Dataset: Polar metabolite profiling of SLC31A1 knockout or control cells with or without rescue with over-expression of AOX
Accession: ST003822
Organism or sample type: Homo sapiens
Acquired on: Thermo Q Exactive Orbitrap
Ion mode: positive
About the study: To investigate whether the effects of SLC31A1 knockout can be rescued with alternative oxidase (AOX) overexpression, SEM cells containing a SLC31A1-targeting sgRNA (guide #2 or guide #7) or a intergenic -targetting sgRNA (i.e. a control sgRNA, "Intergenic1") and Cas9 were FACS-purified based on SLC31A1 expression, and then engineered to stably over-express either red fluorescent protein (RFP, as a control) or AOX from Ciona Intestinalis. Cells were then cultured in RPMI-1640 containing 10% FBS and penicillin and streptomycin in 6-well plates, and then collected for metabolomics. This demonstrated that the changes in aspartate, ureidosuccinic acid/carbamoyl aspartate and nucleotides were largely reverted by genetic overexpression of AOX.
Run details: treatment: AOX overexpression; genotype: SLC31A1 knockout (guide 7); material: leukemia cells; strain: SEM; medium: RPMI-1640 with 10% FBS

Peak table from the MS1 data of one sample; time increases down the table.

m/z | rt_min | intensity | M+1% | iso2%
367.092 | 14.01 | 5.5e4 | - | -
191.164 | 14.01 | 2.8e4 | - | -
80.049 | 14.01 | 2.4e4 | - | -
457.303 | 14.01 | 2.1e4 | - | -
234.918 | 14.04 | 8.6e4 | - | -
168.946 | 14.04 | 6.9e4 | - | -
175.108 | 14.04 | 5.5e4 | - | -
75.075 | 14.04 | 4.2e4 | - | -
124.076 | 14.04 | 2.1e4 | - | -
175.110 | 14.07 | 1.8e5 | - | -
175.125 | 14.07 | 1.1e5 | - | -
70.065 | 14.07 | 1.1e5 | - | -
185.134 | 14.07 | 4.5e4 | - | -
218.186 | 14.07 | 4.1e4 | - | -
175.105 | 14.07 | 3.3e4 | - | -
179.091 | 14.07 | 3.1e4 | - | -
213.075 | 14.07 | 2.6e4 | - | -
100.076 | 14.07 | 2.6e4 | - | -
154.050 | 14.07 | 2.2e4 | - | -
175.127 | 14.09 | 1.8e5 | - | -
185.118 | 14.09 | 1.0e5 | - | -
185.136 | 14.09 | 8.5e4 | - | -
175.057 | 14.09 | 5.9e4 | - | -
157.108 | 14.09 | 3.8e4 | - | -
185.060 | 14.09 | 2.6e4 | - | -
197.101 | 14.12 | 3.1e5 | 7 | -
158.092 | 14.12 | 2.9e5 | 7 | -
130.098 | 14.12 | 2.2e5 | - | -
184.130 | 14.12 | 1.7e5 | - | -
207.109 | 14.12 | 1.4e5 | - | -
167.104 | 14.12 | 1.1e5 | - | -
219.083 | 14.12 | 1.1e5 | - | -
238.115 | 14.12 | 3.4e4 | - | -
124.041 | 14.12 | 3.0e4 | - | -
253.096 | 14.14 | 7.1e4 | - | -
122.084 | 14.14 | 3.2e4 | - | -
263.104 | 14.14 | 3.1e4 | - | -
185.194 | 14.14 | 2.9e4 | - | -
168.066 | 14.14 | 2.2e4 | - | -
138.105 | 14.17 | 1.1e5 | - | -
185.119 | 14.17 | 9.3e4 | - | -
187.131 | 14.17 | 5.2e4 | - | -
112.095 | 14.17 | 2.1e4 | - | -
185.120 | 14.20 | 7.8e4 | - | -
229.091 | 14.20 | 4.6e4 | - | -
168.946 | 14.22 | 1.5e5 | - | -
221.003 | 14.22 | 4.8e4 | - | -
181.009 | 14.22 | 3.3e4 | - | -
259.075 | 14.22 | 2.2e4 | - | -
75.075 | 14.25 | 5.6e4 | - | -
175.059 | 14.25 | 3.9e4 | - | -
521.063 | 14.27 | 2.3e4 | - | -
102.055 | 14.30 | 3.0e5 | - | -
714.638 | 14.33 | 2.7e4 | - | -
531.059 | 14.38 | 4.9e4 | - | -
188.129 | 14.40 | 2.7e4 | - | -
193.002 | 14.40 | 2.5e4 | - | -
526.104 | 14.45 | 7.6e4 | 22 | -
245.194 | 14.45 | 2.3e4 | - | -
165.071 | 14.45 | 2.2e4 | - | -
87.092 | 14.45 | 2.2e4 | - | -
509.076 | 14.48 | 2.4e4 | - | -
155.107 | 14.51 | 3.1e4 | - | -
709.785 | 14.51 | 2.2e4 | - | -
189.135 | 14.53 | 5.3e4 | - | -
419.061 | 14.53 | 3.9e4 | - | -
345.184 | 14.53 | 2.1e4 | - | -
160.097 | 14.58 | 2.6e4 | - | -
163.071 | 14.58 | 2.1e4 | - | -
710.216 | 14.61 | 2.9e4 | - | -
167.107 | 14.66 | 2.9e4 | - | -
456.937 | 14.69 | 7.6e4 | 20 | -
147.055 | 14.71 | 2.4e4 | - | -
262.888 | 14.82 | 2.4e4 | - | -
234.918 | 14.84 | 1.2e5 | - | -
168.946 | 14.84 | 1.1e5 | - | -
257.933 | 14.87 | 5.8e4 | - | -
159.149 | 14.92 | 3.9e4 | - | -
436.341 | 14.92 | 2.3e4 | - | -
284.196 | 14.95 | 3.4e4 | - | -
289.248 | 14.95 | 2.6e4 | - | -
527.045 | 14.97 | 2.4e4 | - | -
156.150 | 14.97 | 2.3e4 | - | -
505.063 | 15.00 | 5.5e4 | - | -
156.138 | 15.00 | 3.3e4 | - | -
200.165 | 15.00 | 2.7e4 | - | -
192.138 | 15.00 | 2.3e4 | - | -
498.109 | 15.13 | 6.2e4 | - | -
503.065 | 15.13 | 3.0e4 | - | -
295.211 | 15.15 | 2.2e4 | - | -
552.102 | 15.18 | 3.2e4 | - | -
798.992 | 15.18 | 2.5e4 | - | -
710.072 | 15.28 | 3.2e4 | - | -
207.018 | 15.39 | 2.2e4 | - | -
142.123 | 15.46 | 3.2e4 | - | -
186.149 | 15.59 | 2.5e4 | - | -
156.102 | 15.62 | 2.3e4 | - | -
184.181 | 15.72 | 1.6e5 | 13 | -
183.078 | 15.72 | 2.3e4 | - | -
180.045 | 15.85 | 7.4e4 | - | -
